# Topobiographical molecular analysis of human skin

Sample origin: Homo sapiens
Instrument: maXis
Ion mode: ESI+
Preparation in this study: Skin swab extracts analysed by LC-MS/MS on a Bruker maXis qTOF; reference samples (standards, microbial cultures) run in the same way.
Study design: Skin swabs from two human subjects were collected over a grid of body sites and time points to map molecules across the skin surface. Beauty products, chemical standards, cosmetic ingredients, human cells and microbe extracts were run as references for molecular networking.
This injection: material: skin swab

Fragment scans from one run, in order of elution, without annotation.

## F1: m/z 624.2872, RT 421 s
105.0323 ; intensité 163 / 133.0838 ; intensité 124 / 163.0737 ; intensité 999 / 164.0781 ; intensité 249 / 221.1165 ; intensité 190 / 225.1639 ; intensité 93 / 263.1534 ; intensité 93 / 369.1336 ; intensité 124 / 429.3656 ; intensité 120 / 555.2906 ; intensité 101

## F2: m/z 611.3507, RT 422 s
177.1117 ; intensité 178 / 221.1397 ; intensité 85 / 311.2925 ; intensité 102 / 395.3659 ; intensité 299 / 415.2472 ; intensité 82 / 528.4246 ; intensité 90 / 531.3863 ; intensité 999 / 532.3873 ; intensité 347 / 600.9195 ; intensité 96 / 603.8947 ; intensité 121

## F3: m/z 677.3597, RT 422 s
125.0945 ; intensité 59 / 239.0851 ; intensité 93 / 287.1441 ; intensité 59 / 353.2392 ; intensité 57 / 365.1374 ; intensité 132 / 557.3987 ; intensité 238 / 558.4038 ; intensité 96 / 577.4090 ; intensité 62 / 675.4735 ; intensité 76 / 677.3514 ; intensité 999

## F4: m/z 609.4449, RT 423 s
133.0833 ; intensité 214 / 159.1127 ; intensité 143 / 163.0765 ; intensité 158 / 395.3660 ; intensité 533 / 396.3668 ; intensité 150 / 526.4275 ; intensité 237 / 527.4347 ; intensité 218 / 528.4302 ; intensité 120 / 531.3840 ; intensité 999 / 609.4382 ; intensité 819

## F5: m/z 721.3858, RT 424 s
117.0900 ; intensité 56 / 133.0839 ; intensité 66 / 177.1094 ; intensité 51 / 190.1179 ; intensité 46 / 311.2937 ; intensité 119 / 601.4290 ; intensité 218 / 602.4261 ; intensité 59 / 620.4440 ; intensité 68 / 621.4448 ; intensité 50 / 721.3757 ; intensité 999

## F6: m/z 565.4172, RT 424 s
133.0843 ; intensité 167 / 135.0859 ; intensité 79 / 177.1139 ; intensité 119 / 285.2760 ; intensité 91 / 307.2207 ; intensité 136 / 556.8956 ; intensité 167 / 557.3963 ; intensité 187 / 557.9021 ; intensité 85 / 559.3729 ; intensité 142 / 565.4102 ; intensité 999

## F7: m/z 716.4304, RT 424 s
102.0649 ; intensité 100 / 133.0863 ; intensité 81 / 177.1079 ; intensité 76 / 199.0866 ; intensité 83 / 311.2917 ; intensité 102 / 437.2395 ; intensité 95 / 619.4385 ; intensité 999 / 620.4398 ; intensité 512 / 635.4055 ; intensité 76 / 713.4737 ; intensité 86

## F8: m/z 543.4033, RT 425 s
133.0852 ; intensité 196 / 233.1755 ; intensité 116 / 436.7711 ; intensité 131 / 492.3737 ; intensité 134 / 494.8435 ; intensité 122 / 497.3076 ; intensité 113 / 505.3603 ; intensité 116 / 534.8826 ; intensité 999 / 535.3894 ; intensité 398 / 537.3626 ; intensité 241

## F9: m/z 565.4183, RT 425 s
133.0846 ; intensité 701 / 257.1984 ; intensité 432 / 514.3796 ; intensité 910 / 514.8823 ; intensité 597 / 516.8569 ; intensité 522 / 519.3376 ; intensité 522 / 556.8994 ; intensité 999 / 557.3943 ; intensité 865 / 562.7055 ; intensité 403 / 563.3808 ; intensité 671

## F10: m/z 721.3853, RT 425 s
291.2168 ; intensité 89 / 311.2954 ; intensité 174 / 365.1365 ; intensité 102 / 421.0159 ; intensité 102 / 577.7338 ; intensité 95 / 601.4326 ; intensité 201 / 602.4406 ; intensité 160 / 603.4493 ; intensité 92 / 641.4902 ; intensité 119 / 721.3753 ; intensité 999

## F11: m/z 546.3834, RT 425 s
436.7725 ; intensité 163 / 509.3741 ; intensité 127 / 534.8826 ; intensité 409 / 535.3825 ; intensité 500 / 535.8865 ; intensité 365 / 537.3607 ; intensité 463 / 537.8582 ; intensité 166 / 543.3954 ; intensité 999 / 543.8965 ; intensité 865 / 544.3995 ; intensité 348

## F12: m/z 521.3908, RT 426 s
133.0868 ; intensité 347 / 415.2596 ; intensité 136 / 470.3506 ; intensité 122 / 472.8241 ; intensité 116 / 512.8711 ; intensité 999 / 513.3719 ; intensité 331 / 513.8739 ; intensité 281 / 515.3481 ; intensité 301 / 515.8508 ; intensité 146 / 516.3440 ; intensité 136

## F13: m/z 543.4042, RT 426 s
133.0831 ; intensité 222 / 177.1133 ; intensité 111 / 233.1737 ; intensité 120 / 325.2619 ; intensité 105 / 492.3688 ; intensité 216 / 494.8320 ; intensité 117 / 534.8836 ; intensité 308 / 535.3839 ; intensité 336 / 541.3553 ; intensité 155 / 543.3985 ; intensité 999

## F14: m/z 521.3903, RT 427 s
457.1732 ; intensité 164 / 476.3299 ; intensité 122 / 480.1974 ; intensité 122 / 512.8694 ; intensité 474 / 513.3707 ; intensité 511 / 513.8731 ; intensité 296 / 515.3521 ; intensité 197 / 515.8419 ; intensité 160 / 519.3166 ; intensité 178 / 521.3831 ; intensité 999

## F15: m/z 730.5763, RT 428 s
115.1082 ; intensité 90 / 173.1530 ; intensité 260 / 231.1945 ; intensité 308 / 232.1956 ; intensité 85 / 233.1745 ; intensité 229 / 289.2367 ; intensité 96 / 347.2796 ; intensité 74 / 427.2036 ; intensité 112 / 713.5354 ; intensité 93 / 730.5677 ; intensité 999

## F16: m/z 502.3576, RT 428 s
482.8477 ; intensité 404 / 490.8562 ; intensité 999 / 491.3564 ; intensité 887 / 491.8602 ; intensité 283 / 493.3331 ; intensité 586 / 493.8381 ; intensité 479 / 499.3709 ; intensité 855 / 499.8709 ; intensité 743 / 500.3753 ; intensité 493 / 502.3538 ; intensité 567

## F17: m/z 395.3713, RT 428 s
105.0695 ; intensité 80 / 133.1001 ; intensité 91 / 145.1003 ; intensité 116 / 147.1156 ; intensité 65 / 157.0978 ; intensité 48 / 159.1155 ; intensité 99 / 173.1309 ; intensité 61 / 201.1639 ; intensité 49 / 255.2099 ; intensité 67 / 395.3659 ; intensité 999

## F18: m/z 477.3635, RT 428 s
133.0858 ; intensité 192 / 177.1082 ; intensité 145 / 362.2240 ; intensité 218 / 370.7345 ; intensité 131 / 468.8444 ; intensité 915 / 469.3458 ; intensité 568 / 469.8401 ; intensité 302 / 471.3249 ; intensité 426 / 471.8225 ; intensité 184 / 477.3585 ; intensité 999

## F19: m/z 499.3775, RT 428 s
133.0849 ; intensité 190 / 311.2888 ; intensité 146 / 395.2233 ; intensité 155 / 490.8581 ; intensité 858 / 491.3544 ; intensité 999 / 491.8580 ; intensité 194 / 493.3342 ; intensité 411 / 496.3507 ; intensité 155 / 496.4258 ; intensité 146 / 497.3552 ; intensité 597

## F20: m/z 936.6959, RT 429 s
111.0835 ; intensité 52 / 259.2368 ; intensité 50 / 311.2899 ; intensité 62 / 423.1892 ; intensité 48 / 427.2128 ; intensité 62 / 607.6587 ; intensité 54 / 919.6547 ; intensité 62 / 921.0533 ; intensité 54 / 934.0778 ; intensité 60 / 936.6850 ; intensité 999

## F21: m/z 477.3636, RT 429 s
133.0853 ; intensité 194 / 373.7147 ; intensité 112 / 439.1889 ; intensité 99 / 457.1759 ; intensité 110 / 468.8426 ; intensité 999 / 469.3430 ; intensité 659 / 469.8461 ; intensité 313 / 470.3456 ; intensité 95 / 471.3238 ; intensité 520 / 471.8255 ; intensité 211

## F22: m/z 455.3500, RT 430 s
254.1327 ; intensité 115 / 285.2789 ; intensité 132 / 325.2850 ; intensité 135 / 340.2091 ; intensité 113 / 438.3162 ; intensité 149 / 446.8307 ; intensité 999 / 447.3303 ; intensité 329 / 449.3122 ; intensité 478 / 449.8123 ; intensité 355 / 455.3472 ; intensité 659

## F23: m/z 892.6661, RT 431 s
133.0831 ; intensité 32 / 311.2978 ; intensité 72 / 312.2930 ; intensité 35 / 680.1147 ; intensité 30 / 875.6313 ; intensité 39 / 876.6358 ; intensité 55 / 880.9636 ; intensité 30 / 885.0758 ; intensité 42 / 890.5391 ; intensité 43 / 892.6561 ; intensité 999

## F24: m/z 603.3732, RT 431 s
124.0803 ; intensité 125 / 139.1154 ; intensité 97 / 307.2625 ; intensité 94 / 311.2901 ; intensité 121 / 313.1771 ; intensité 999 / 314.1749 ; intensité 166 / 315.1841 ; intensité 139 / 481.2542 ; intensité 101 / 525.2799 ; intensité 128 / 563.3638 ; intensité 101

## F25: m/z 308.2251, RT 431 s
105.0666 ; intensité 116 / 118.0402 ; intensité 116 / 118.0757 ; intensité 119 / 125.0566 ; intensité 110 / 133.0637 ; intensité 179 / 135.0425 ; intensité 424 / 146.0719 ; intensité 182 / 161.0584 ; intensité 833 / 161.0950 ; intensité 430 / 179.0687 ; intensité 999

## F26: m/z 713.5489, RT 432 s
115.1103 ; intensité 448 / 173.1523 ; intensité 999 / 174.1549 ; intensité 193 / 175.1289 ; intensité 146 / 231.1938 ; intensité 677 / 233.1747 ; intensité 156 / 283.2618 ; intensité 149 / 289.2364 ; intensité 315 / 311.2947 ; intensité 173 / 312.2904 ; intensité 202

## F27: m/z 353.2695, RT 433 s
91.0567 ; intensité 57 / 144.9965 ; intensité 57 / 199.0207 ; intensité 53 / 259.1245 ; intensité 62 / 291.2608 ; intensité 55 / 313.1770 ; intensité 103 / 329.1591 ; intensité 74 / 331.3040 ; intensité 79 / 351.2054 ; intensité 67 / 353.2656 ; intensité 999

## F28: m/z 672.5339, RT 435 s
133.0850 ; intensité 347 / 177.1108 ; intensité 135 / 221.1347 ; intensité 266 / 283.2608 ; intensité 430 / 285.2772 ; intensité 129 / 311.2948 ; intensité 303 / 329.3028 ; intensité 125 / 655.4990 ; intensité 999 / 656.5018 ; intensité 464 / 657.5032 ; intensité 141

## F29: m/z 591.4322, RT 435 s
304.2647 ; intensité 134 / 311.2950 ; intensité 80 / 399.2408 ; intensité 55 / 411.3601 ; intensité 999 / 412.3641 ; intensité 422 / 413.3673 ; intensité 77 / 429.3709 ; intensité 181 / 430.3719 ; intensité 63 / 449.2544 ; intensité 61 / 591.4257 ; intensité 143

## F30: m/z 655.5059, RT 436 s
133.0863 ; intensité 995 / 175.1000 ; intensité 371 / 177.1104 ; intensité 696 / 221.1356 ; intensité 452 / 283.2592 ; intensité 828 / 285.2787 ; intensité 982 / 311.2921 ; intensité 363 / 329.3034 ; intensité 414 / 653.4169 ; intensité 350 / 655.4998 ; intensité 999

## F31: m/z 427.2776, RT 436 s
89.0587 ; intensité 121 / 133.0853 ; intensité 108 / 134.0850 ; intensité 71 / 151.0950 ; intensité 999 / 233.0328 ; intensité 71 / 285.2770 ; intensité 242 / 347.3131 ; intensité 694 / 348.3191 ; intensité 218 / 369.1223 ; intensité 97 / 411.1737 ; intensité 121

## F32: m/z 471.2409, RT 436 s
97.0661 ; intensité 757 / 103.0212 ; intensité 636 / 135.0421 ; intensité 605 / 149.1295 ; intensité 666 / 170.1269 ; intensité 605 / 215.1362 ; intensité 757 / 245.1455 ; intensité 757 / 386.2730 ; intensité 666 / 411.3122 ; intensité 999 / 453.3264 ; intensité 666

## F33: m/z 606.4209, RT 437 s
133.0846 ; intensité 59 / 283.2626 ; intensité 872 / 284.2636 ; intensité 137 / 285.2689 ; intensité 57 / 311.2909 ; intensité 91 / 597.9011 ; intensité 149 / 598.4023 ; intensité 110 / 603.3976 ; intensité 88 / 603.7205 ; intensité 77 / 606.4127 ; intensité 999

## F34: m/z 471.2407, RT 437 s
173.1300 ; intensité 88 / 190.1317 ; intensité 92 / 205.0127 ; intensité 88 / 227.1297 ; intensité 96 / 228.1361 ; intensité 96 / 327.0813 ; intensité 108 / 391.3442 ; intensité 92 / 409.1786 ; intensité 132 / 469.3069 ; intensité 88 / 471.2351 ; intensité 999

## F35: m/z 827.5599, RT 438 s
111.0436 ; intensité 170 / 177.1140 ; intensité 178 / 311.2940 ; intensité 999 / 312.2991 ; intensité 230 / 371.2188 ; intensité 143 / 465.2263 ; intensité 131 / 471.2408 ; intensité 206 / 482.2755 ; intensité 135 / 825.5651 ; intensité 159 / 827.5529 ; intensité 622

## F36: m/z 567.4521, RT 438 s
133.0852 ; intensité 665 / 177.1112 ; intensité 420 / 197.2300 ; intensité 182 / 221.1375 ; intensité 323 / 283.2624 ; intensité 999 / 284.2654 ; intensité 178 / 285.2767 ; intensité 299 / 371.2260 ; intensité 254 / 565.3629 ; intensité 184 / 567.4449 ; intensité 684

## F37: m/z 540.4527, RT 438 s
133.0842 ; intensité 175 / 177.1134 ; intensité 177 / 283.2616 ; intensité 188 / 285.2760 ; intensité 303 / 286.2766 ; intensité 78 / 327.2012 ; intensité 210 / 328.2023 ; intensité 156 / 523.4203 ; intensité 999 / 524.4205 ; intensité 380 / 525.4211 ; intensité 180

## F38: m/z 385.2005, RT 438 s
143.9976 ; intensité 72 / 159.0813 ; intensité 76 / 178.0803 ; intensité 130 / 272.0659 ; intensité 645 / 273.0427 ; intensité 79 / 273.0707 ; intensité 213 / 296.1517 ; intensité 82 / 369.0119 ; intensité 79 / 383.2743 ; intensité 371 / 385.1955 ; intensité 999

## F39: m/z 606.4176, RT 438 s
133.0857 ; intensité 121 / 177.1160 ; intensité 158 / 283.2629 ; intensité 678 / 284.2675 ; intensité 113 / 307.2646 ; intensité 124 / 311.2965 ; intensité 249 / 472.7438 ; intensité 117 / 597.9004 ; intensité 117 / 603.3026 ; intensité 155 / 606.4109 ; intensité 999

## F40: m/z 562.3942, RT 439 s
133.0850 ; intensité 119 / 232.0755 ; intensité 68 / 283.2619 ; intensité 999 / 284.2675 ; intensité 258 / 553.8716 ; intensité 284 / 554.3730 ; intensité 200 / 554.8795 ; intensité 74 / 556.3481 ; intensité 140 / 556.8597 ; intensité 62 / 559.2889 ; intensité 74

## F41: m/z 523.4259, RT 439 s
111.1170 ; intensité 242 / 133.0848 ; intensité 995 / 177.1114 ; intensité 527 / 245.2281 ; intensité 222 / 269.2467 ; intensité 222 / 283.2623 ; intensité 999 / 285.2817 ; intensité 333 / 327.2005 ; intensité 341 / 329.3047 ; intensité 258 / 523.4214 ; intensité 844

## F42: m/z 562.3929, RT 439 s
133.0842 ; intensité 106 / 263.2366 ; intensité 82 / 283.2621 ; intensité 999 / 284.2658 ; intensité 217 / 553.8737 ; intensité 354 / 554.3727 ; intensité 132 / 554.8749 ; intensité 83 / 556.3492 ; intensité 151 / 556.8545 ; intensité 119 / 562.3859 ; intensité 997

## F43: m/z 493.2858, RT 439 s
133.0843 ; intensité 103 / 177.1111 ; intensité 54 / 283.1735 ; intensité 195 / 285.2752 ; intensité 99 / 329.3005 ; intensité 39 / 413.3226 ; intensité 999 / 414.3254 ; intensité 277 / 415.3304 ; intensité 51 / 479.3942 ; intensité 407 / 480.3900 ; intensité 38

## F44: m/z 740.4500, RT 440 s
204.0808 ; intensité 217 / 231.1920 ; intensité 156 / 232.0733 ; intensité 999 / 250.0854 ; intensité 871 / 251.0889 ; intensité 214 / 311.2933 ; intensité 266 / 362.2112 ; intensité 290 / 379.2393 ; intensité 180 / 379.2812 ; intensité 312 / 384.1914 ; intensité 675

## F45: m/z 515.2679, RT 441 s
177.1130 ; intensité 99 / 263.1451 ; intensité 74 / 283.2621 ; intensité 999 / 284.2682 ; intensité 258 / 397.2718 ; intensité 101 / 436.4025 ; intensité 132 / 455.3129 ; intensité 87 / 509.8544 ; intensité 93 / 513.3525 ; intensité 279 / 515.2610 ; intensité 349

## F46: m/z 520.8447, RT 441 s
283.2621 ; intensité 999 / 284.2642 ; intensité 355 / 509.8499 ; intensité 247 / 510.3476 ; intensité 204 / 510.8509 ; intensité 114 / 512.3248 ; intensité 243 / 512.8306 ; intensité 138 / 518.3605 ; intensité 524 / 518.8624 ; intensité 391 / 520.8392 ; intensité 547

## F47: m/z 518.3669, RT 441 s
283.2612 ; intensité 999 / 284.2651 ; intensité 234 / 285.2708 ; intensité 82 / 509.8499 ; intensité 420 / 510.3484 ; intensité 188 / 510.8496 ; intensité 111 / 512.3210 ; intensité 492 / 512.8240 ; intensité 139 / 516.2617 ; intensité 97 / 518.3591 ; intensité 562

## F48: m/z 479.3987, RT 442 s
133.0838 ; intensité 538 / 177.1122 ; intensité 251 / 239.1485 ; intensité 195 / 283.1707 ; intensité 354 / 283.2624 ; intensité 999 / 284.2644 ; intensité 318 / 285.2744 ; intensité 255 / 313.2709 ; intensité 155 / 329.3010 ; intensité 167 / 435.3679 ; intensité 406

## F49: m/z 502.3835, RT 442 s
151.0936 ; intensité 84 / 265.1437 ; intensité 78 / 274.1335 ; intensité 81 / 283.2617 ; intensité 473 / 284.2651 ; intensité 215 / 339.2190 ; intensité 84 / 344.9443 ; intensité 78 / 482.3994 ; intensité 93 / 499.2907 ; intensité 87 / 502.3773 ; intensité 999

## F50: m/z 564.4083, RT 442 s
133.0847 ; intensité 102 / 283.2619 ; intensité 991 / 284.2633 ; intensité 208 / 555.8920 ; intensité 213 / 556.3945 ; intensité 146 / 556.8909 ; intensité 85 / 558.3641 ; intensité 88 / 558.8716 ; intensité 93 / 562.3947 ; intensité 70 / 564.4012 ; intensité 999

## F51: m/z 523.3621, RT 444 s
283.2617 ; intensité 999 / 284.2650 ; intensité 191 / 511.8646 ; intensité 218 / 512.3681 ; intensité 90 / 513.3659 ; intensité 74 / 514.3398 ; intensité 200 / 514.8414 ; intensité 114 / 520.3756 ; intensité 263 / 520.8770 ; intensité 230 / 521.3782 ; intensité 131

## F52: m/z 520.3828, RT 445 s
133.0840 ; intensité 94 / 283.2617 ; intensité 999 / 284.2651 ; intensité 317 / 483.3257 ; intensité 50 / 511.8640 ; intensité 276 / 512.3622 ; intensité 195 / 512.8650 ; intensité 81 / 514.3420 ; intensité 109 / 514.8381 ; intensité 88 / 520.3762 ; intensité 447

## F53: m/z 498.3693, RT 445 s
177.1109 ; intensité 46 / 283.2624 ; intensité 999 / 284.2649 ; intensité 266 / 481.8345 ; intensité 41 / 489.8481 ; intensité 378 / 490.3490 ; intensité 258 / 490.8539 ; intensité 64 / 492.3286 ; intensité 102 / 492.8283 ; intensité 116 / 498.3636 ; intensité 381

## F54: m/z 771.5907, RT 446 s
115.1106 ; intensité 195 / 117.0889 ; intensité 111 / 173.1524 ; intensité 999 / 174.1569 ; intensité 172 / 175.1310 ; intensité 105 / 231.1932 ; intensité 399 / 232.1959 ; intensité 69 / 289.2370 ; intensité 183 / 311.2921 ; intensité 73 / 405.3180 ; intensité 55

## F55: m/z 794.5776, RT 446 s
173.1508 ; intensité 19 / 283.2615 ; intensité 339 / 284.2643 ; intensité 40 / 311.2916 ; intensité 36 / 505.3288 ; intensité 17 / 781.5316 ; intensité 54 / 782.5429 ; intensité 19 / 790.6117 ; intensité 57 / 791.6141 ; intensité 46 / 794.5673 ; intensité 999

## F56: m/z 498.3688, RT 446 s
133.0858 ; intensité 116 / 283.2610 ; intensité 999 / 284.2643 ; intensité 343 / 489.8474 ; intensité 345 / 490.3494 ; intensité 343 / 490.8496 ; intensité 114 / 492.3245 ; intensité 262 / 492.8311 ; intensité 140 / 496.3629 ; intensité 93 / 498.3644 ; intensité 439

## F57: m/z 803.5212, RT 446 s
283.2610 ; intensité 145 / 285.2645 ; intensité 63 / 311.2916 ; intensité 99 / 547.2771 ; intensité 72 / 797.5325 ; intensité 68 / 798.0296 ; intensité 72 / 799.4996 ; intensité 65 / 799.5558 ; intensité 101 / 800.5564 ; intensité 70 / 803.5120 ; intensité 999

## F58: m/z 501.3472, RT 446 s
283.2609 ; intensité 999 / 284.2682 ; intensité 206 / 489.8541 ; intensité 324 / 490.3434 ; intensité 162 / 492.3247 ; intensité 203 / 492.8384 ; intensité 159 / 498.3611 ; intensité 223 / 499.3125 ; intensité 152 / 499.3749 ; intensité 233 / 501.3453 ; intensité 317

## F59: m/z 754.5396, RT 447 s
115.1068 ; intensité 79 / 243.1734 ; intensité 91 / 272.1952 ; intensité 68 / 283.2616 ; intensité 999 / 284.2659 ; intensité 178 / 311.2928 ; intensité 105 / 365.1353 ; intensité 99 / 737.5076 ; intensité 266 / 751.5708 ; intensité 69 / 754.5330 ; intensité 627

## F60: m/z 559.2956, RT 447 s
142.9353 ; intensité 42 / 195.0566 ; intensité 44 / 283.2642 ; intensité 78 / 439.3346 ; intensité 44 / 455.3376 ; intensité 56 / 456.3351 ; intensité 41 / 479.2393 ; intensité 40 / 480.4272 ; intensité 59 / 481.4192 ; intensité 53 / 559.2883 ; intensité 999
